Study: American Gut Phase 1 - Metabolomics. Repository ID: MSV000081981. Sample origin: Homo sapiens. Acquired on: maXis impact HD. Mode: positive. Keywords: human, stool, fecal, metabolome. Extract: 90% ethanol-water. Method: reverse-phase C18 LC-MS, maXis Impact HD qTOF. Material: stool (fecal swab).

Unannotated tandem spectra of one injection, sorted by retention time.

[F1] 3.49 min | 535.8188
89.0593; 76 / 133.0842; 100 /
144.0786; 30 / 175.0999; 24 /
177.1121; 50 / 183.1149; 15 /
188.1073; 49 / 218.1002; 12 /
221.1414; 38 / 232.1315; 18 /
239.1459; 13 / 241.1408; 11 /
243.1543; 19 / 249.1244; 11 /
254.1441; 22 / 265.1677; 23 /
276.1587; 44 / 298.1649; 14 /
307.1746; 11 / 309.1837; 11 /
319.0956; 11 / 481.3195; 15 /
505.7869; 11 / 516.3210; 20 /
516.8173; 12 / 524.8225; 13 /
525.3255; 17 / 527.3085; 85 /
527.7999; 20 / 528.2946; 20 /
533.8445; 19 / 534.2744; 27 /
535.8188; 44

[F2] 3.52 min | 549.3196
89.0600; 100 / 102.0710; 4 /
117.0904; 7 / 124.0843; 5 /
133.0858; 81 / 144.0786; 7 /
166.0913; 33 / 175.0916; 6 /
177.1125; 42 / 178.1160; 11 /
188.1026; 41 / 199.1277; 22 /
210.1174; 18 / 221.1405; 34 /
232.1341; 15 / 243.1505; 22 /
245.1428; 5 / 252.1661; 5 /
254.1458; 20 / 265.1627; 10 /
276.1629; 4 / 283.1768; 7 /
287.1779; 5 / 309.1913; 12 /
349.1896; 4 / 364.7180; 4 /
384.2671; 4 / 397.2376; 6 /
485.2944; 6 / 494.3077; 4 /
538.3207; 9 / 546.8414; 4 /
547.3375; 4

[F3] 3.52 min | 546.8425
89.0589; 100 / 124.0804; 30 /
133.0873; 89 / 135.1034; 9 /
155.0987; 8 / 159.1030; 6 /
166.0929; 35 / 171.0608; 10 /
177.1140; 38 / 188.1026; 19 /
199.1273; 12 / 210.1149; 26 /
221.1372; 39 / 230.1540; 7 /
232.1335; 18 / 233.0710; 11 /
243.1543; 15 / 247.1009; 6 /
254.1445; 10 / 265.1639; 11 /
283.1757; 7 / 287.1877; 13 /
309.1913; 11 / 326.1307; 7 /
374.1843; 7 / 397.2421; 9 /
431.0638; 7 / 449.0301; 8 /
494.4799; 7 / 538.3229; 11 /
539.3362; 10 / 544.9260; 8 /
545.2845; 52 / 546.8426; 6

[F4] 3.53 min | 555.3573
89.0602; 58 / 124.0818; 18 /
133.0849; 100 / 134.0896; 15 /
166.0812; 9 / 177.1149; 20 /
187.0924; 9 / 188.1069; 15 /
210.0868; 12 / 210.1204; 28 /
221.1386; 25 / 254.1433; 23 /
261.1272; 10 / 275.1871; 10 /
298.1788; 25 / 343.2003; 10 /
351.2087; 13 / 371.1283; 9 /
392.2361; 9 / 395.8324; 14 /
411.1324; 10 / 430.7542; 12 /
483.2610; 9 / 493.8164; 9 /
525.0523; 10 / 539.2871; 9 /
546.8441; 39 / 547.0842; 10 /
547.3425; 23 / 549.3240; 81 /
549.8217; 14 / 550.3264; 14 /
553.2714; 9 / 553.8248; 11 /
555.3514; 40

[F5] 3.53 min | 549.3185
89.0605; 100 / 124.0820; 5 /
133.0857; 54 / 134.0873; 7 /
144.0781; 17 / 155.0985; 19 /
166.0894; 16 / 167.0914; 7 /
177.1133; 57 / 188.1029; 19 /
193.9983; 5 / 210.0876; 6 /
210.1188; 12 / 221.1398; 24 /
230.1602; 6 / 232.1289; 6 /
243.1487; 10 / 254.1398; 19 /
275.1917; 6 / 276.1524; 7 /
309.1893; 8 / 353.2167; 5 /
441.2678; 8 / 452.6836; 5 /
473.2381; 5 / 481.5807; 6 /
508.7310; 5 / 516.3140; 7 /
525.2869; 7 / 527.8228; 5 /
538.3266; 10 / 539.3286; 8 /
546.2960; 10 / 546.8301; 7 /
547.2610; 6 / 549.3133; 11

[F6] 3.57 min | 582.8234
89.0602; 33 / 102.0720; 9 /
124.0796; 8 / 133.0847; 63 /
134.0912; 9 / 142.0616; 8 /
144.0385; 8 / 146.1038; 13 /
155.1057; 9 / 165.0803; 7 /
166.0902; 13 / 177.1128; 54 /
208.1292; 8 / 210.1185; 22 /
221.1413; 22 / 243.1648; 10 /
244.1549; 8 / 291.9979; 7 /
298.1600; 11 / 309.1947; 7 /
315.1112; 9 / 342.8479; 7 /
415.2668; 9 / 496.3181; 7 /
507.1839; 7 / 516.0017; 8 /
536.9737; 13 / 558.0061; 11 /
571.3361; 47 / 571.8280; 17 /
576.8503; 10 / 579.3189; 13 /
579.8432; 36 / 580.3363; 9 /
580.8487; 8 / 582.8249; 100

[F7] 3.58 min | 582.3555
87.0427; 13 / 89.0593; 87 /
124.0810; 15 / 133.0621; 5 /
133.0867; 100 / 144.0791; 6 /
146.0937; 9 / 155.0980; 12 /
164.1084; 7 / 175.0973; 12 /
177.1120; 81 / 178.1160; 9 /
186.1177; 4 / 190.1257; 7 /
199.1241; 27 / 221.1406; 36 /
232.1311; 6 / 243.1546; 19 /
255.1541; 5 / 265.1659; 12 /
269.8754; 4 / 283.1837; 9 /
287.6911; 5 / 309.1916; 10 /
314.1909; 5 / 327.2035; 8 /
441.2687; 4 / 503.3084; 6 /
518.2632; 4 / 571.3354; 14 /
571.8342; 5 / 572.8440; 5 /
579.2844; 7 / 579.8423; 29 /
580.3445; 8 / 580.8491; 8

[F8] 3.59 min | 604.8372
89.0601; 26 / 133.0870; 34 /
134.0592; 7 / 144.0769; 15 /
168.1108; 6 / 177.1120; 20 /
188.1006; 14 / 195.1044; 7 /
210.1193; 15 / 232.1306; 7 /
254.1386; 6 / 258.1410; 7 /
276.1589; 11 / 287.1474; 6 /
298.1703; 31 / 307.1805; 7 /
479.2510; 6 / 527.8234; 6 /
553.9972; 7 / 566.2856; 8 /
582.7064; 7 / 586.7183; 9 /
593.2589; 7 / 593.3443; 30 /
593.8494; 43 / 594.3489; 9 /
601.3240; 13 / 601.6489; 7 /
601.8524; 64 / 602.3683; 46 /
602.8516; 12 / 602.9040; 7 /
603.3162; 7 / 604.8360; 100

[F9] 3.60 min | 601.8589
89.0583; 31 / 131.0735; 12 /
133.0868; 38 / 144.0772; 15 /
166.0898; 32 / 174.0916; 8 /
177.1142; 19 / 178.1062; 8 /
199.0922; 10 / 210.1163; 13 /
232.1263; 18 / 239.1400; 8 /
243.1477; 24 / 265.1693; 16 /
276.1534; 20 / 307.1725; 7 /
318.6999; 10 / 328.1964; 9 /
386.2240; 8 / 508.5659; 8 /
556.6220; 8 / 571.8437; 11 /
591.3721; 25 / 591.8725; 7 /
593.3475; 56 / 593.8465; 22 /
594.3506; 13 / 599.3767; 23 /
600.3071; 14 / 601.8636; 100

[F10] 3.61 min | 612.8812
80.0564; 10 / 89.0593; 100 /
99.9835; 10 / 117.0970; 13 /
131.0716; 13 / 133.0856; 33 /
144.0792; 27 / 166.0985; 15 /
168.1056; 9 / 177.1133; 47 /
199.1296; 21 / 210.1193; 26 /
221.1389; 51 / 230.1482; 11 /
232.1308; 12 / 238.1648; 12 /
243.1480; 14 / 252.0915; 10 /
254.1431; 45 / 265.1700; 13 /
284.1516; 9 / 320.8740; 12 /
354.2279; 12 / 366.1466; 9 /
468.1997; 9 / 487.1544; 9 /
507.2725; 13 / 527.8180; 9 /
533.1777; 10 / 558.9144; 10 /
593.3505; 10 / 594.3410; 12 /
596.2411; 10 / 604.8755; 16 /
611.3229; 80 / 612.8793; 13

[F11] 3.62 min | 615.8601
80.0552; 15 / 87.0402; 11 /
89.0597; 50 / 107.0717; 13 /
115.9598; 9 / 133.0855; 100 /
134.0894; 8 / 144.0780; 26 /
146.0924; 7 / 155.1021; 10 /
175.0990; 7 / 177.1129; 51 /
188.1033; 27 / 199.1257; 7 /
221.1400; 18 / 232.1274; 27 /
243.9471; 15 / 245.9418; 18 /
254.1452; 17 / 265.1467; 7 /
268.1612; 7 / 274.9341; 8 /
276.1568; 18 / 283.1788; 9 /
285.9435; 7 / 289.9449; 9 /
295.6878; 8 / 331.9501; 8 /
372.9604; 7 / 393.9755; 18 /
395.9768; 7 / 540.0085; 10 /
558.0208; 7 / 612.8839; 14 /
613.8999; 12 / 615.8591; 15

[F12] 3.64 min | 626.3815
89.0583; 5 / 133.0865; 10 /
177.1117; 8 / 199.1288; 3 /
221.1391; 4 / 227.9270; 2 /
243.1530; 2 / 243.9412; 3 /
245.9405; 3 / 287.9441; 2 /
289.9426; 3 / 291.9420; 2 /
478.9948; 3 / 541.0066; 8 /
559.0264; 2 / 615.8654; 2 /
622.0311; 5 / 623.0312; 100 /
623.3643; 2 / 623.8717; 5 /
624.0345; 29 / 624.3714; 4

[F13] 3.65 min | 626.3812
89.0582; 6 / 133.0873; 13 /
155.0986; 4 / 177.1138; 10 /
199.1283; 3 / 221.1417; 5 /
243.1506; 3 / 243.9387; 2 /
245.9365; 7 / 246.9243; 4 /
265.1626; 4 / 287.9453; 3 /
289.9424; 3 / 351.9615; 3 /
541.0127; 3 / 622.0242; 6 /
623.0325; 100 / 623.8671; 3 /
624.0330; 27 / 626.3819; 2

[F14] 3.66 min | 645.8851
89.0600; 53 / 90.0625; 9 /
131.0726; 10 / 133.0837; 25 /
155.1044; 9 / 177.1112; 24 /
186.1194; 11 / 188.1036; 10 /
198.9382; 11 / 234.1237; 8 /
254.1437; 17 / 273.1533; 9 /
280.1780; 8 / 283.1679; 11 /
309.1919; 8 / 317.7087; 10 /
327.1986; 10 / 349.1940; 8 /
361.1750; 9 / 386.7172; 14 /
462.4119; 9 / 531.0172; 11 /
570.3733; 9 / 584.1426; 8 /
615.3683; 12 / 632.3525; 9 /
634.9013; 25 / 635.4083; 10 /
635.8984; 8 / 637.3604; 30 /
637.4066; 12 / 637.8755; 25 /
638.8278; 13 / 644.0209; 23 /
645.8904; 100

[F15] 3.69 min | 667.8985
80.0512; 12 / 89.0606; 38 /
130.9622; 11 / 133.0867; 100 /
134.0721; 11 / 164.1049; 11 /
166.0868; 10 / 177.1158; 42 /
178.1184; 10 / 199.0998; 22 /
232.1287; 16 / 287.1932; 13 /
298.1671; 25 / 347.0739; 18 /
353.2180; 11 / 393.1304; 11 /
410.8845; 11 / 436.9586; 12 /
437.0087; 11 / 443.2831; 18 /
474.2329; 17 / 599.5836; 13 /
607.1669; 11 / 622.0084; 11 /
648.9037; 12 / 656.9149; 54 /
657.3904; 12 / 657.9108; 16 /
659.3774; 32 / 659.9078; 32 /
660.3873; 38 / 662.3907; 11 /
665.3965; 28 / 665.4303; 45 /
665.9319; 15 / 667.9042; 96

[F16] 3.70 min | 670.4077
87.0444; 17 / 89.0612; 48 /
124.0829; 10 / 131.0823; 13 /
133.0849; 100 / 134.0924; 16 /
175.0904; 19 / 177.1127; 92 /
178.1169; 11 / 179.1301; 11 /
188.1050; 12 / 199.1267; 19 /
208.1286; 12 / 219.1229; 15 /
221.1378; 33 / 243.1526; 21 /
265.1645; 60 / 309.1793; 12 /
318.0572; 12 / 331.2011; 10 /
342.6992; 11 / 485.2953; 11 /
560.3646; 12 / 622.0363; 20 /
634.5866; 13 / 649.3858; 12 /
659.3461; 20 / 659.3952; 19 /
659.8947; 27 / 661.6125; 10 /
666.8474; 13 / 667.7431; 11 /
667.8550; 18 / 667.8956; 45 /
668.3926; 34 / 668.9005; 30

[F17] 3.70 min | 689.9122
89.0616; 41 / 107.0698; 12 /
117.0925; 13 / 131.0739; 14 /
133.0871; 56 / 144.0768; 40 /
177.1169; 46 / 221.1390; 27 /
222.9801; 16 / 228.1403; 12 /
240.1127; 13 / 266.0897; 12 /
290.7803; 16 / 299.1887; 12 /
312.8376; 12 / 346.0974; 12 /
398.2531; 12 / 424.4812; 12 /
457.8004; 18 / 464.9008; 13 /
473.1150; 14 / 483.2219; 13 /
500.8433; 12 / 514.9673; 14 /
542.8357; 12 / 549.8694; 14 /
644.3562; 15 / 645.0690; 15 /
658.7203; 13 / 678.8890; 20 /
679.3109; 14 / 681.4045; 25 /
687.4402; 55 / 687.9462; 21 /
689.9186; 100

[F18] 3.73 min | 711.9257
89.0604; 53 / 122.0629; 16 /
144.0764; 39 / 146.9045; 16 /
159.0926; 16 / 177.1115; 26 /
178.0112; 15 / 199.1011; 19 /
212.1592; 17 / 224.1197; 16 /
256.9948; 19 / 302.9472; 16 /
310.0948; 14 / 395.0464; 16 /
465.1985; 15 / 472.8072; 22 /
481.4174; 20 / 507.2823; 24 /
538.5751; 16 / 561.0499; 18 /
593.2447; 17 / 686.8928; 18 /
689.9581; 15 / 692.4080; 22 /
700.9255; 47 / 701.4247; 40 /
701.9399; 25 / 704.4011; 28 /
704.8816; 17 / 704.9187; 15 /
708.0344; 21 / 709.1801; 25 /
709.4370; 40 / 709.9072; 16 /
709.9503; 21 / 711.9232; 100

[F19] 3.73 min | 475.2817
89.0581; 100 / 124.0767; 30 /
133.0850; 81 / 134.0935; 16 /
144.0778; 20 / 146.0928; 36 /
147.0691; 16 / 160.0945; 18 /
169.1181; 19 / 174.0694; 15 /
176.0987; 14 / 177.1133; 47 /
188.1019; 53 / 190.1187; 19 /
191.1282; 23 / 197.0538; 12 /
207.1188; 12 / 210.1149; 13 /
214.0027; 13 / 222.1412; 13 /
223.0185; 12 / 232.0886; 14 /
232.1327; 27 / 254.1425; 12 /
254.8554; 16 / 298.1657; 17 /
308.0546; 13 / 339.7226; 15 /
362.1650; 17 / 408.0013; 15 /
409.1601; 17 / 431.0450; 36 /
432.9753; 14 / 455.4871; 14

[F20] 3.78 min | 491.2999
80.0532; 12 / 83.0203; 7 /
84.0827; 11 / 87.0428; 11 /
89.0592; 100 / 102.0646; 11 /
111.0678; 10 / 124.0798; 38 /
132.9553; 10 / 133.0854; 46 /
142.0913; 7 / 144.0781; 13 /
146.0934; 39 / 155.0996; 59 /
166.0934; 8 / 168.1040; 7 /
173.0865; 8 / 175.0983; 17 /
175.1492; 7 / 176.1068; 7 /
177.1110; 27 / 183.0710; 7 /
199.1272; 18 / 209.1025; 8 /
212.1380; 12 / 219.1213; 9 /
221.1379; 47 / 232.1329; 8 /
243.1512; 7 / 282.1120; 7 /
295.1950; 7 / 397.2483; 7 /
413.1397; 7 / 421.8387; 7 /
488.9268; 7 / 489.2379; 26

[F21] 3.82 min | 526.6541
80.0544; 12 / 89.0601; 100 /
102.0679; 37 / 111.0737; 13 /
124.0751; 28 / 133.0875; 72 /
137.0546; 11 / 139.0489; 9 /
144.0769; 9 / 155.0992; 23 /
166.0891; 17 / 175.0961; 14 /
177.1156; 70 / 186.1199; 11 /
188.1049; 40 / 193.1107; 11 /
199.1277; 29 / 200.2376; 9 /
213.7912; 13 / 215.1338; 11 /
220.7991; 18 / 221.1333; 26 /
232.1347; 20 / 237.1819; 11 /
243.1562; 12 / 254.1510; 25 /
270.8451; 11 / 280.0536; 10 /
283.1497; 13 / 308.1817; 10 /
343.2230; 11 / 372.0211; 10 /
379.1768; 11 / 386.7235; 17

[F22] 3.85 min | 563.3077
89.0607; 13 / 115.0779; 4 /
117.0966; 5 / 143.1194; 4 /
157.0970; 4 / 197.0673; 5 /
208.0986; 5 / 239.1493; 4 /
243.0978; 3 / 267.0600; 4 /
301.1516; 5 / 302.0253; 5 /
310.8246; 4 / 330.0086; 5 /
392.9874; 4 / 400.8765; 4 /
411.2779; 5 / 471.1371; 4 /
476.7624; 4 / 480.2445; 4 /
486.9455; 4 / 489.0246; 4 /
497.9930; 5 / 506.5705; 3 /
514.9849; 6 / 528.2003; 4 /
540.9244; 4 / 542.9536; 4 /
543.1793; 4 / 544.3226; 4 /
548.2822; 7 / 556.2918; 4 /
560.2949; 4 / 560.3665; 4 /
561.6354; 4 / 563.3074; 100

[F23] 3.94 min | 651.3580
86.0963; 5 / 115.0735; 5 /
131.0713; 5 / 133.0884; 10 /
154.9868; 5 / 155.0999; 5 /
207.0258; 6 / 208.1220; 5 /
232.0718; 5 / 238.1517; 4 /
252.1327; 4 / 254.1608; 4 /
261.9344; 4 / 280.2334; 5 /
326.2081; 5 / 342.3142; 7 /
389.1844; 5 / 438.9770; 5 /
456.2012; 4 / 467.9561; 5 /
526.2083; 5 / 530.6534; 5 /
541.3407; 4 / 565.7155; 5 /
572.0877; 4 / 590.3148; 4 /
593.1990; 5 / 595.2336; 6 /
601.6786; 4 / 610.2341; 4 /
612.2544; 5 / 626.1809; 5 /
629.9893; 4 / 639.7711; 6 /
644.9858; 4 / 651.3550; 100

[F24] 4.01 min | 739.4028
89.0591; 7 / 133.0816; 7 /
201.0084; 7 / 244.9250; 6 /
245.0213; 7 / 273.1543; 6 /
276.1572; 7 / 288.7106; 7 /
321.1917; 9 / 347.2107; 6 /
355.7349; 11 / 364.8669; 12 /
395.0139; 6 / 401.2014; 6 /
425.4454; 6 / 478.2590; 7 /
481.2344; 8 / 510.2887; 6 /
551.3059; 10 / 552.1415; 7 /
605.9605; 6 / 610.4883; 10 /
615.2601; 15 / 622.0359; 22 /
635.1335; 7 / 651.0613; 10 /
678.3735; 6 / 686.3576; 6 /
691.1352; 6 / 697.2095; 8 /
701.9315; 6 / 717.0091; 8 /
719.4493; 6 / 735.4503; 7 /
737.4371; 7 / 739.4048; 100

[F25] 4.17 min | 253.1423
87.0425; 7 / 121.1067; 11 /
165.1290; 8 / 178.9873; 5 /
193.1530; 9 / 197.0251; 6 /
218.0324; 9 / 220.8771; 13 /
253.1406; 100

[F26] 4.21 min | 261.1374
91.0536; 97 / 101.0027; 82 /
118.9207; 55 / 168.8701; 74 /
181.0870; 58 / 181.1191; 79 /
231.1225; 63 / 236.9350; 66 /
237.0318; 100 / 251.1832; 45

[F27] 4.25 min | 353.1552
93.0716; 8 / 95.0137; 6 /
107.0777; 9 / 126.9839; 5 /
134.1035; 7 / 146.0721; 5 /
151.1115; 16 / 162.0620; 9 /
175.1142; 13 / 186.9517; 6 /
194.9293; 7 / 195.1239; 5 /
210.8764; 9 / 235.1343; 24 /
239.9322; 5 / 254.0684; 6 /
282.0472; 11 / 293.1312; 7 /
295.1638; 5 / 317.9967; 6 /
321.1475; 5 / 336.2290; 5 /
343.1823; 9 / 351.1796; 7 /
351.2213; 9 / 353.1592; 100

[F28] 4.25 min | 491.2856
95.0755; 9 / 116.0808; 6 /
120.0837; 6 / 131.0883; 7 /
133.0866; 8 / 143.1064; 6 /
161.1324; 5 / 164.9305; 7 /
177.1100; 6 / 186.0697; 8 /
193.0454; 8 / 219.1283; 5 /
224.9417; 9 / 229.9791; 8 /
267.0832; 5 / 268.9831; 6 /
271.2052; 7 / 274.1425; 6 /
276.8547; 8 / 281.1105; 7 /
282.9290; 6 / 295.1589; 7 /
309.1569; 9 / 347.2280; 7 /
354.7921; 8 / 355.1780; 9 /
375.1896; 5 / 383.1938; 6 /
391.9089; 5 / 412.3232; 8 /
419.4585; 11 / 471.2963; 9 /
472.3897; 9 / 475.3916; 7 /
489.2977; 8 / 491.2794; 100

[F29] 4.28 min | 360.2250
91.0569; 10 / 95.0872; 14 /
97.0645; 40 / 109.0641; 38 /
119.0867; 9 / 123.0763; 10 /
129.0672; 10 / 133.0970; 21 /
142.0834; 11 / 145.1061; 11 /
147.1156; 25 / 158.9994; 13 /
161.0953; 16 / 171.1148; 9 /
173.0971; 10 / 189.1307; 14 /
198.1281; 10 / 199.1506; 34 /
211.1533; 12 / 215.1367; 12 /
219.1368; 19 / 227.1291; 9 /
233.1536; 9 / 253.1911; 19 /
259.1328; 10 / 271.2094; 23 /
295.2017; 23 / 296.2086; 20 /
313.2162; 100 / 314.2186; 28 /
315.1245; 14 / 331.1786; 10 /
341.2136; 48 / 343.2204; 14 /
348.7410; 12 / 360.2288; 82

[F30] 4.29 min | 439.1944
80.9467; 4 / 119.0791; 6 /
125.0965; 7 / 125.1320; 10 /
136.1142; 7 / 153.1185; 5 /
164.8564; 5 / 199.1120; 7 /
215.0877; 5 / 229.9807; 12 /
230.8954; 5 / 235.1408; 7 /
241.1812; 8 / 251.0746; 4 /
262.1054; 8 / 277.0013; 6 /
280.0246; 5 / 297.1351; 5 /
303.9769; 5 / 319.1535; 6 /
320.1474; 5 / 341.1145; 6 /
350.9494; 5 / 353.2025; 6 /
366.0996; 11 / 377.1547; 14 /
379.1895; 14 / 380.1817; 7 /
381.1671; 8 / 381.2030; 6 /
385.2362; 6 / 416.8095; 6 /
423.1485; 5 / 433.1878; 11 /
437.1572; 8 / 439.1973; 100

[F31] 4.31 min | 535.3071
89.0601; 5 / 105.0692; 5 /
124.0838; 4 / 129.1012; 6 /
146.0909; 6 / 173.0866; 6 /
177.0766; 6 / 177.1154; 5 /
216.1847; 4 / 245.9382; 6 /
253.0111; 6 / 253.1636; 4 /
289.1292; 5 / 297.1546; 6 /
348.9532; 4 / 357.1659; 4 /
369.1752; 7 / 380.2257; 5 /
400.9723; 8 / 405.1693; 4 /
415.1116; 7 / 421.7152; 4 /
444.1534; 5 / 452.9873; 8 /
466.8901; 4 / 469.0890; 4 /
473.0031; 7 / 489.6569; 11 /
501.4939; 8 / 501.5257; 6 /
503.1016; 5 / 505.2553; 4 /
516.3470; 5 / 518.1744; 7 /
533.2200; 7 / 535.3094; 100

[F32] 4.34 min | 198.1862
80.9482; 4 / 97.0619; 10 /
98.9879; 9 / 102.9686; 5 /
128.9399; 6 / 135.1138; 8 /
153.0071; 5 / 179.0019; 5 /
179.0505; 6 / 198.1867; 100

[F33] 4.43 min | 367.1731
81.0687; 11 / 86.0015; 10 /
107.0888; 13 / 112.0503; 11 /
129.1006; 10 / 132.0165; 27 /
132.9196; 10 / 191.1059; 7 /
225.1426; 12 / 235.0018; 12 /
242.0986; 9 / 245.1181; 8 /
247.1327; 8 / 274.8495; 7 /
292.0336; 11 / 311.1273; 11 /
323.1227; 6 / 339.2165; 7 /
363.0576; 12 / 365.1569; 10 /
367.1737; 100

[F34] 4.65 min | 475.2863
86.0944; 6 / 93.0491; 8 /
104.0631; 8 / 116.0519; 6 /
140.0788; 7 / 141.0187; 5 /
155.1430; 6 / 205.1061; 7 /
213.1225; 5 / 234.1982; 6 /
253.0415; 10 / 255.0542; 6 /
266.9846; 9 / 294.1102; 4 /
301.1583; 8 / 306.1529; 8 /
325.0415; 9 / 399.2047; 5 /
404.1592; 5 / 407.0196; 4 /
408.8014; 4 / 413.1678; 6 /
426.9305; 4 / 431.1396; 5 /
431.1760; 5 / 440.0162; 10 /
459.2059; 6 / 459.3032; 6 /
460.3398; 8 / 473.2727; 5 /
475.2868; 100

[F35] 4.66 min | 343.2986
119.0771; 4 / 135.1170; 5 /
137.1325; 4 / 143.0905; 4 /
179.1095; 3 / 185.0290; 4 /
199.9417; 3 / 204.1208; 3 /
222.8559; 4 / 222.9444; 4 /
240.1877; 6 / 240.2324; 100 /
241.2378; 13 / 242.2322; 5 /
260.1130; 3 / 281.2097; 5 /
283.0891; 4 / 291.1787; 6 /
297.8735; 4 / 298.2271; 10 /
308.9042; 3 / 324.2570; 3 /
326.2613; 3 / 327.1533; 4 /
341.2411; 4

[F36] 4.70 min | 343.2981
95.0850; 12 / 109.0306; 4 /
130.0823; 6 / 154.9435; 6 /
155.9794; 6 / 159.0829; 5 /
230.0700; 6 / 236.9575; 6 /
240.1802; 6 / 240.2340; 100 /
241.2346; 35 / 246.1847; 8 /
248.9721; 3 / 267.1655; 5 /
278.1673; 9 / 315.2358; 4 /
326.2473; 9 / 341.1241; 6 /
341.2103; 9 / 341.2619; 9

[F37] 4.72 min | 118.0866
76.9394; 3 / 118.0859; 100

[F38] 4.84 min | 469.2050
109.0665; 10 / 119.0859; 5 /
135.1155; 6 / 137.0990; 8 /
147.1176; 33 / 148.1190; 14 /
153.0878; 6 / 165.1213; 5 /
184.0175; 6 / 184.0750; 6 /
231.1664; 6 / 252.1997; 7 /
264.1751; 7 / 277.0061; 6 /
283.1874; 6 / 289.0885; 7 /
289.1516; 5 / 347.1859; 8 /
347.2632; 7 / 358.1895; 7 /
366.7148; 7 / 370.9972; 5 /
385.8251; 6 / 388.1526; 5 /
408.2013; 5 / 409.1933; 46 /
411.1990; 6 / 413.3418; 5 /
414.0736; 5 / 421.1603; 9 /
437.7440; 7 / 451.1635; 8 /
452.2137; 6 / 453.3465; 7 /
467.2354; 22 / 469.2079; 100

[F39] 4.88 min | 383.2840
113.1526; 4 / 120.0957; 2 /
133.0860; 2 / 171.1396; 100 /
172.1446; 6 / 203.1524; 3 /
263.1716; 2 / 321.1789; 4 /
323.1775; 3 / 343.1362; 2 /
365.2546; 13 / 366.2550; 4 /
376.3070; 2 / 381.1980; 6

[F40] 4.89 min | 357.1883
119.0605; 5 / 141.0873; 5 /
147.0770; 3 / 173.1326; 4 /
175.0854; 5 / 189.0868; 3 /
206.0692; 5 / 229.0770; 6 /
247.9579; 4 / 249.2175; 3 /
268.9859; 8 / 274.0523; 4 /
313.2011; 6 / 316.8875; 5 /
337.0862; 4 / 355.0688; 4 /
355.1226; 4 / 355.2599; 6 /
357.1897; 100
